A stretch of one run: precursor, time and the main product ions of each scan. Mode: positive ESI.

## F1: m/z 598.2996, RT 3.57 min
[125.001,6];
[184.073,100];
[185.072,7];
[595.294,4];
[595.360,15];
[596.236,3];
[596.318,4];
[596.362,3];
[598.300,64]

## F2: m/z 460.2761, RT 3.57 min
[80.055,20];
[87.047,20];
[89.061,68];
[102.068,19];
[109.066,24];
[111.072,18];
[124.082,22];
[133.085,100];
[146.094,17];
[166.094,19];
[175.095,15];
[177.111,36];
[178.115,23];
[188.103,32];
[213.173,14];
[221.141,38];
[254.139,19];
[312.159,14]

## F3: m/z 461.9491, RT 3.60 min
[80.055,34];
[89.060,39];
[102.066,32];
[124.080,27];
[133.085,100];
[134.089,17];
[146.093,34];
[155.099,31];
[164.105,25];
[175.096,14];
[177.112,67];
[188.108,20];
[245.121,16];
[305.139,19];
[307.170,18];
[349.171,24];
[459.175,23];
[459.226,44]

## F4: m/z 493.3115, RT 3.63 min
[80.055,18];
[87.044,12];
[89.059,97];
[102.070,14];
[124.081,31];
[133.085,100];
[153.107,12];
[155.097,13];
[168.106,18];
[177.112,61];
[221.137,34];
[231.120,12];
[232.131,12];
[279.820,10];
[345.195,13];
[358.197,10];
[491.263,61];
[491.310,13]

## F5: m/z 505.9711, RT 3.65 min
[80.055,14];
[89.060,71];
[102.067,25];
[124.082,34];
[133.085,100];
[146.093,19];
[155.100,15];
[166.092,18];
[177.110,76];
[188.101,22];
[199.128,20];
[204.769,11];
[210.117,19];
[221.140,13];
[265.140,13];
[283.162,12];
[489.290,11];
[503.231,11]

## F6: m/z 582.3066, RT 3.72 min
[123.042,6];
[124.998,11];
[133.077,6];
[167.069,9];
[177.121,7];
[184.075,100];
[185.071,8];
[195.031,9];
[259.154,7];
[279.153,7];
[321.168,7];
[351.209,8];
[579.283,14];
[579.309,15];
[579.348,35];
[580.333,20];
[580.372,25];
[582.305,93]

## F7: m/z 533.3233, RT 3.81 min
[133.086,44];
[135.079,53];
[146.101,48];
[147.117,57];
[164.100,53];
[167.106,42];
[177.113,100];
[187.025,51];
[239.133,48];
[246.156,52];
[273.146,43];
[305.169,80];
[419.197,57];
[449.195,44];
[475.232,43];
[513.280,70];
[517.278,52];
[531.261,99]

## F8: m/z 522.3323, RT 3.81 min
[87.045,27];
[99.046,18];
[117.087,16];
[125.089,16];
[133.087,48];
[155.099,24];
[175.115,16];
[189.113,26];
[211.094,19];
[255.094,20];
[307.139,23];
[396.204,17];
[499.188,20];
[503.287,19];
[507.243,18];
[519.295,100];
[520.300,19];
[520.334,18]

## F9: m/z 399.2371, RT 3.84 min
[81.035,11];
[95.089,7];
[99.122,11];
[105.090,8];
[127.110,7];
[155.094,8];
[165.089,11];
[171.102,11];
[177.087,8];
[189.100,11];
[191.106,11];
[263.079,11];
[343.212,11];
[354.113,8];
[379.240,9];
[397.190,26];
[397.233,24];
[399.232,100]

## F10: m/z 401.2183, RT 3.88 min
[94.073,11];
[97.105,20];
[125.095,17];
[131.080,12];
[141.088,10];
[151.075,16];
[155.096,10];
[201.076,12];
[227.111,12];
[275.153,12];
[305.210,10];
[363.252,11];
[381.226,15];
[381.265,13];
[383.210,13];
[399.164,15];
[399.227,26];
[401.217,100]

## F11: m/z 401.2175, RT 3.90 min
[83.084,17];
[87.080,7];
[95.090,11];
[111.071,7];
[125.093,10];
[131.079,14];
[161.129,8];
[171.098,9];
[173.094,11];
[175.092,10];
[189.105,8];
[227.130,8];
[243.127,8];
[294.082,7];
[331.183,7];
[384.206,7];
[399.309,12];
[401.219,100]

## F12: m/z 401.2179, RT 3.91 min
[97.101,19];
[123.084,8];
[129.091,12];
[133.970,12];
[194.129,10];
[205.092,8];
[242.925,9];
[245.074,9];
[293.215,9];
[297.985,9];
[301.123,11];
[307.185,8];
[327.137,9];
[373.212,9];
[381.199,9];
[383.277,13];
[399.236,15];
[401.217,100]

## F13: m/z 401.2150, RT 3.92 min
[81.069,6];
[83.089,13];
[97.101,8];
[107.086,8];
[125.097,11];
[139.077,15];
[167.105,7];
[171.102,14];
[175.084,6];
[189.112,8];
[227.128,15];
[269.190,6];
[328.210,6];
[367.248,7];
[383.205,16];
[383.245,6];
[399.307,15];
[401.220,100]

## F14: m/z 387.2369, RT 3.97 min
[97.100,13];
[107.086,14];
[123.070,12];
[125.098,20];
[126.100,16];
[147.081,10];
[189.116,15];
[199.135,11];
[227.129,25];
[237.091,9];
[241.078,10];
[245.137,12];
[249.042,9];
[250.066,9];
[313.195,11];
[339.159,9];
[385.195,9];
[387.240,100]

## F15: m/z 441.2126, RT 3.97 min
[101.059,5];
[111.090,6];
[133.092,5];
[161.103,6];
[187.118,5];
[215.128,11];
[245.080,5];
[263.074,10];
[277.153,7];
[326.045,6];
[341.152,5];
[359.054,5];
[387.218,7];
[438.245,5];
[439.140,5];
[439.192,11];
[439.232,13];
[441.212,100]

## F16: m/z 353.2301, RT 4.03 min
[81.036,5];
[95.056,5];
[143.106,7];
[163.068,5];
[185.124,4];
[191.106,4];
[194.142,5];
[219.129,6];
[226.120,5];
[227.095,6];
[252.039,4];
[266.055,5];
[273.119,5];
[291.208,6];
[333.211,6];
[351.133,5];
[351.219,25];
[353.229,100]

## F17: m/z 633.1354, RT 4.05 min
[89.060,73];
[102.065,15];
[124.083,39];
[131.067,14];
[133.087,100];
[146.088,13];
[155.103,28];
[177.113,35];
[190.125,16];
[199.124,17];
[221.139,21];
[243.148,13];
[265.166,14];
[283.185,19];
[294.851,13];
[321.209,14];
[353.202,13];
[631.294,21]

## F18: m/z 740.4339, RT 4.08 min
[137.054,8];
[181.040,7];
[184.073,100];
[189.066,5];
[290.860,6];
[293.184,6];
[309.122,8];
[347.179,5];
[357.126,6];
[556.219,5];
[596.276,6];
[704.416,7];
[737.370,7];
[737.436,7];
[737.485,9];
[738.406,8];
[738.462,7];
[740.435,33]

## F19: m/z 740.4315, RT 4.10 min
[124.996,9];
[127.069,5];
[184.074,100];
[185.075,9];
[216.105,5];
[233.158,5];
[279.127,7];
[414.189,7];
[424.710,6];
[433.216,8];
[471.197,6];
[471.228,5];
[581.303,8];
[705.412,5];
[723.453,6];
[737.413,12];
[738.414,10];
[740.431,39]

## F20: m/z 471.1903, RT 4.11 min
[89.059,14];
[107.086,22];
[124.079,20];
[127.071,13];
[133.085,14];
[135.080,14];
[209.050,16];
[209.117,18];
[210.086,14];
[227.061,15];
[245.072,27];
[245.145,18];
[259.081,17];
[289.170,14];
[468.263,17];
[469.234,19];
[469.268,20];
[471.194,100]

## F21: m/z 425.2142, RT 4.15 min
[83.048,7];
[89.059,7];
[95.046,7];
[99.043,7];
[101.056,10];
[125.094,7];
[165.175,7];
[167.104,7];
[195.107,7];
[199.127,7];
[267.121,6];
[272.128,7];
[369.218,9];
[405.228,8];
[423.125,7];
[423.209,12];
[423.234,17];
[425.214,100]

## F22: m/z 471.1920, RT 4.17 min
[133.083,15];
[143.105,12];
[147.081,8];
[151.018,8];
[163.075,8];
[179.093,11];
[227.058,10];
[245.075,28];
[245.139,8];
[263.080,20];
[301.098,12];
[319.105,18];
[365.196,8];
[408.200,9];
[453.243,10];
[454.288,8];
[469.244,10];
[471.188,100]

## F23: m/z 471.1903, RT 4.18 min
[155.101,11];
[167.108,10];
[200.108,11];
[209.048,12];
[213.093,9];
[227.056,10];
[245.068,28];
[245.138,17];
[263.078,49];
[283.082,10];
[301.095,31];
[319.109,15];
[350.192,8];
[455.228,11];
[468.220,9];
[469.228,19];
[469.273,13];
[471.190,100]

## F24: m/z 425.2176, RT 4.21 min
[125.094,10];
[133.099,8];
[139.114,8];
[156.009,9];
[163.132,8];
[223.070,9];
[227.056,8];
[227.131,9];
[268.130,9];
[281.154,8];
[285.017,17];
[357.096,10];
[409.268,12];
[423.131,13];
[423.196,10];
[423.235,19];
[423.266,19];
[425.215,100]

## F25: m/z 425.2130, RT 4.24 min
[95.082,9];
[105.058,10];
[149.100,8];
[153.022,9];
[165.072,10];
[183.115,18];
[199.162,11];
[205.128,10];
[219.060,9];
[235.132,13];
[249.142,8];
[251.114,13];
[261.073,8];
[311.049,9];
[366.200,8];
[407.208,13];
[423.235,55];
[425.216,100]

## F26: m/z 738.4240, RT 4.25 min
[167.070,13];
[175.108,10];
[184.074,100];
[213.114,19];
[215.073,11];
[235.091,10];
[245.147,16];
[270.156,13];
[371.177,13];
[629.720,14];
[635.478,14];
[734.489,12];
[734.901,16];
[734.950,23];
[735.369,19];
[735.416,26];
[736.404,29];
[738.421,86]

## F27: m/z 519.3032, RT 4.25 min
[133.085,34];
[166.096,57];
[173.119,33];
[225.124,42];
[287.191,35];
[295.130,34];
[301.136,37];
[333.199,43];
[335.189,33];
[399.692,32];
[417.192,40];
[461.287,36];
[485.354,34];
[499.310,50];
[501.321,32];
[503.334,43];
[517.215,32];
[517.292,100]

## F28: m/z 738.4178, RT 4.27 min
[89.062,14];
[177.107,13];
[184.074,100];
[185.068,11];
[234.149,8];
[251.138,9];
[301.203,8];
[347.158,8];
[367.211,11];
[392.208,8];
[423.240,10];
[459.731,9];
[719.424,8];
[734.923,12];
[735.377,21];
[735.447,29];
[736.409,13];
[738.414,43]

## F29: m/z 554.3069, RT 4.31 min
[101.060,16];
[123.081,13];
[153.090,12];
[184.076,100];
[207.107,15];
[213.143,13];
[221.150,13];
[225.116,15];
[280.150,14];
[309.163,13];
[401.217,22];
[419.212,13];
[435.229,22];
[468.098,13];
[551.278,19];
[551.319,93];
[552.295,21];
[554.306,84]

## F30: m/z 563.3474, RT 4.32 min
[99.043,8];
[153.089,12];
[173.119,8];
[177.112,11];
[221.123,8];
[227.124,9];
[251.129,8];
[281.096,8];
[307.150,9];
[307.178,8];
[377.167,8];
[387.233,10];
[391.225,9];
[547.279,11];
[560.301,9];
[560.962,9];
[561.334,55];
[563.355,100]

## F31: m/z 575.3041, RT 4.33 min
[135.083,39];
[149.091,48];
[173.113,33];
[189.112,52];
[217.144,33];
[232.126,37];
[241.184,50];
[279.158,59];
[303.125,44];
[349.166,37];
[373.220,34];
[516.796,34];
[539.284,56];
[555.322,39];
[572.015,35];
[572.286,41];
[572.823,67];
[573.302,100]

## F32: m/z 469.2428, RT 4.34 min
[94.075,10];
[124.084,10];
[139.084,10];
[173.094,10];
[175.116,10];
[195.099,19];
[203.135,16];
[219.100,10];
[223.106,11];
[227.130,13];
[227.151,13];
[253.144,10];
[270.102,10];
[379.203,14];
[466.254,12];
[467.221,19];
[467.264,35];
[469.245,100]

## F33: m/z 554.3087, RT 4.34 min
[133.103,16];
[184.071,100];
[184.163,15];
[185.078,13];
[191.102,18];
[193.078,14];
[193.124,25];
[203.149,19];
[213.155,14];
[277.168,14];
[281.178,15];
[335.219,15];
[515.302,15];
[551.272,22];
[551.319,44];
[551.381,35];
[552.324,36];
[554.314,79]

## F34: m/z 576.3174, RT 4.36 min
[133.088,63];
[140.146,35];
[173.114,38];
[227.130,42];
[243.158,39];
[281.145,42];
[295.195,45];
[303.167,51];
[361.200,48];
[363.216,51];
[375.199,46];
[387.262,36];
[417.221,43];
[437.247,44];
[520.310,43];
[573.305,100];
[573.564,39];
[576.310,49]

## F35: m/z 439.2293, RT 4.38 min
[81.067,12];
[145.096,16];
[151.111,9];
[171.117,16];
[193.011,12];
[207.101,9];
[270.142,9];
[273.141,9];
[294.124,10];
[312.132,14];
[313.963,10];
[361.247,10];
[363.217,10];
[419.249,15];
[436.282,26];
[437.240,23];
[437.334,11];
[439.228,100]

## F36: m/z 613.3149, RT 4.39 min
[124.082,14];
[148.080,11];
[211.092,14];
[217.072,11];
[333.170,18];
[370.228,10];
[388.246,12];
[393.677,10];
[410.209,14];
[417.232,15];
[442.233,17];
[526.610,12];
[547.291,12];
[556.348,10];
[610.339,33];
[611.275,16];
[611.333,67];
[613.323,100]

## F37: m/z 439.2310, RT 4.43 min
[93.068,3];
[125.076,3];
[161.095,5];
[175.069,3];
[220.135,4];
[267.119,4];
[293.225,3];
[301.106,4];
[321.080,4];
[326.184,4];
[341.184,4];
[383.189,4];
[419.243,3];
[436.274,6];
[437.199,5];
[437.254,14];
[437.281,12];
[439.229,100]

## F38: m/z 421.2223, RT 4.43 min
[91.063,11];
[133.104,13];
[143.067,9];
[159.106,9];
[211.090,17];
[229.144,13];
[233.119,16];
[235.125,10];
[267.170,14];
[294.135,9];
[300.160,9];
[327.227,10];
[347.131,14];
[379.198,14];
[380.217,15];
[388.252,10];
[419.241,100];
[419.278,36]

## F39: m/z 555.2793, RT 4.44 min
[83.050,13];
[89.063,15];
[133.077,17];
[139.110,12];
[177.123,14];
[217.107,12];
[233.080,12];
[249.158,17];
[377.215,14];
[397.219,13];
[402.075,13];
[411.232,20];
[537.312,14];
[552.315,24];
[552.358,16];
[553.287,23];
[553.334,46];
[555.284,100]

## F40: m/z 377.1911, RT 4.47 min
[99.081,8];
[123.080,12];
[163.109,11];
[170.076,10];
[173.124,8];
[183.085,9];
[183.104,14];
[192.027,10];
[197.135,9];
[226.105,8];
[233.150,11];
[279.227,8];
[288.151,8];
[296.145,8];
[359.212,13];
[375.182,15];
[375.209,15];
[377.196,100]

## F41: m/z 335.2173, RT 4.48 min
[83.015,3];
[128.061,3];
[147.116,3];
[151.101,4];
[186.969,4];
[193.139,4];
[201.131,5];
[204.124,5];
[225.101,3];
[244.215,4];
[271.206,5];
[287.201,5];
[289.217,4];
[317.213,5];
[320.149,4];
[333.131,4];
[333.203,25];
[335.221,100]

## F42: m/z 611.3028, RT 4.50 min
[133.081,6];
[177.112,5];
[209.117,6];
[221.135,6];
[229.140,6];
[267.153,5];
[339.181,5];
[357.134,5];
[424.206,5];
[441.220,5];
[483.244,5];
[593.299,5];
[608.306,7];
[608.349,7];
[608.401,7];
[609.323,33];
[609.412,5];
[611.308,100]

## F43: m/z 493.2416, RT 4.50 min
[133.099,9];
[140.047,6];
[175.138,6];
[236.158,7];
[241.148,6];
[249.111,18];
[299.166,6];
[305.135,16];
[306.128,7];
[355.269,6];
[359.185,7];
[369.155,8];
[455.194,9];
[490.263,7];
[490.299,10];
[491.244,24];
[491.293,20];
[493.242,100]

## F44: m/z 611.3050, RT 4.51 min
[125.062,4];
[173.112,5];
[208.102,4];
[227.127,5];
[267.161,4];
[320.199,4];
[373.211,6];
[385.215,4];
[423.204,5];
[424.197,4];
[437.213,6];
[438.222,5];
[573.340,4];
[575.351,4];
[591.355,4];
[608.340,15];
[609.330,23];
[611.304,100]

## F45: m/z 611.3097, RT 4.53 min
[81.066,8];
[149.095,14];
[171.118,6];
[290.178,7];
[301.096,6];
[307.159,8];
[380.235,8];
[406.157,7];
[409.223,10];
[423.202,7];
[449.707,7];
[539.247,9];
[593.277,11];
[595.318,7];
[608.335,18];
[608.400,9];
[609.325,46];
[611.304,100]

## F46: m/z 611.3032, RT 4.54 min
[125.100,11];
[133.083,13];
[137.095,8];
[157.088,8];
[179.069,11];
[183.046,9];
[187.077,8];
[219.126,10];
[231.054,8];
[277.147,9];
[281.141,8];
[293.178,9];
[355.167,9];
[608.300,22];
[608.366,13];
[609.275,18];
[609.331,64];
[611.308,100]

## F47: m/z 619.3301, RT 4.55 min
[243.938,21];
[245.934,39];
[246.920,23];
[247.930,24];
[267.942,18];
[269.934,17];
[274.932,16];
[287.948,16];
[289.943,16];
[290.927,17];
[331.954,23];
[351.960,17];
[393.970,26];
[413.976,21];
[475.993,27];
[477.987,38];
[540.008,100];
[558.017,48]

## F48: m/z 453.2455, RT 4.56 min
[95.049,7];
[145.102,7];
[147.121,8];
[157.109,7];
[160.087,7];
[206.101,10];
[227.128,17];
[231.120,6];
[263.117,11];
[351.202,9];
[416.232,10];
[433.257,10];
[450.262,7];
[450.304,7];
[451.223,24];
[451.270,35];
[451.326,18];
[453.245,100]

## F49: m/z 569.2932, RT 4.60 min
[107.087,4];
[125.095,5];
[133.084,2];
[187.119,4];
[195.114,2];
[227.126,3];
[245.136,2];
[349.197,3];
[381.187,7];
[382.185,2];
[409.217,4];
[411.248,3];
[415.237,5];
[553.303,3];
[566.365,6];
[567.308,10];
[567.365,3];
[569.293,100]

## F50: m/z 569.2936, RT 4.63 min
[89.060,7];
[115.077,5];
[133.085,5];
[151.075,4];
[189.111,5];
[195.112,4];
[227.128,5];
[227.172,4];
[335.232,4];
[373.204,5];
[381.196,5];
[409.221,6];
[566.318,6];
[566.367,11];
[567.284,10];
[567.312,16];
[567.340,14];
[569.292,100]

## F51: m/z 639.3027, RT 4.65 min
[123.041,10];
[227.126,15];
[267.168,11];
[275.187,10];
[291.162,10];
[437.209,11];
[451.227,12];
[481.276,12];
[514.273,10];
[607.317,13];
[618.370,11];
[636.335,20];
[636.390,17];
[636.427,10];
[637.281,13];
[637.321,25];
[637.387,15];
[639.298,100]

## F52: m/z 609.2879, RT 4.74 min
[89.061,9];
[101.059,4];
[133.086,14];
[218.146,4];
[227.126,5];
[228.148,4];
[279.175,3];
[369.224,4];
[387.243,6];
[388.241,4];
[423.197,4];
[588.346,6];
[589.364,3];
[605.865,5];
[606.335,5];
[606.399,5];
[607.338,19];
[609.288,100]

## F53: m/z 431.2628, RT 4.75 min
[133.065,100];
[165.088,8];
[169.121,8];
[192.073,7];
[203.149,8];
[227.032,9];
[236.070,8];
[238.097,8];
[259.133,9];
[266.178,10];
[295.157,9];
[297.132,33];
[305.140,12];
[319.186,9];
[413.251,8];
[417.255,8];
[429.222,22];
[431.261,80]

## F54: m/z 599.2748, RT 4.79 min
[87.044,11];
[131.073,19];
[133.084,19];
[155.096,12];
[211.090,15];
[227.065,13];
[227.132,12];
[245.073,13];
[411.167,21];
[415.232,11];
[425.185,12];
[439.158,15];
[579.395,11];
[596.313,13];
[596.351,17];
[597.319,40];
[597.403,11];
[599.281,100]

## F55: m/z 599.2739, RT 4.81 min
[89.060,39];
[101.058,14];
[133.087,30];
[171.140,23];
[173.115,14];
[175.110,15];
[177.107,13];
[227.126,22];
[235.152,13];
[263.081,15];
[267.085,14];
[408.217,14];
[411.173,14];
[412.167,13];
[425.183,24];
[596.315,83];
[597.302,71];
[599.274,100]

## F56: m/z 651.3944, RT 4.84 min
[89.060,22];
[133.086,16];
[171.105,15];
[173.122,9];
[177.110,10];
[184.071,10];
[335.183,10];
[449.249,11];
[491.277,10];
[509.219,10];
[640.531,9];
[648.064,11];
[648.382,26];
[648.459,11];
[649.060,10];
[649.319,20];
[649.365,28];
[651.393,100]

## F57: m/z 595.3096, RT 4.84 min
[133.085,6];
[173.115,3];
[177.108,4];
[189.087,2];
[209.080,3];
[233.116,2];
[329.170,4];
[367.172,2];
[370.210,3];
[379.210,2];
[407.204,5];
[409.223,5];
[535.275,3];
[592.317,5];
[592.410,3];
[593.335,24];
[593.400,2];
[595.311,100]

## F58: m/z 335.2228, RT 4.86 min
[89.061,30];
[93.072,11];
[111.037,11];
[125.020,11];
[140.111,10];
[143.082,12];
[173.118,10];
[194.103,10];
[201.165,84];
[206.133,11];
[219.133,11];
[239.103,14];
[247.164,18];
[254.182,10];
[299.205,22];
[327.143,13];
[333.204,44];
[335.218,100]

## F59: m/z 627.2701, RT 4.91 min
[89.061,22];
[125.093,12];
[133.084,19];
[144.076,11];
[191.085,9];
[227.129,33];
[245.064,10];
[250.917,12];
[439.165,36];
[453.182,14];
[457.174,10];
[623.330,26];
[623.716,10];
[624.035,61];
[624.306,100];
[625.315,36];
[625.354,25];
[627.273,70]

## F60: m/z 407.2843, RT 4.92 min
[167.070,10];
[183.102,15];
[185.135,11];
[212.239,13];
[215.060,10];
[229.074,9];
[236.089,13];
[257.044,13];
[271.138,11];
[303.211,9];
[317.146,10];
[319.226,10];
[320.171,9];
[341.256,10];
[361.187,9];
[405.223,11];
[405.294,11];
[407.288,100]
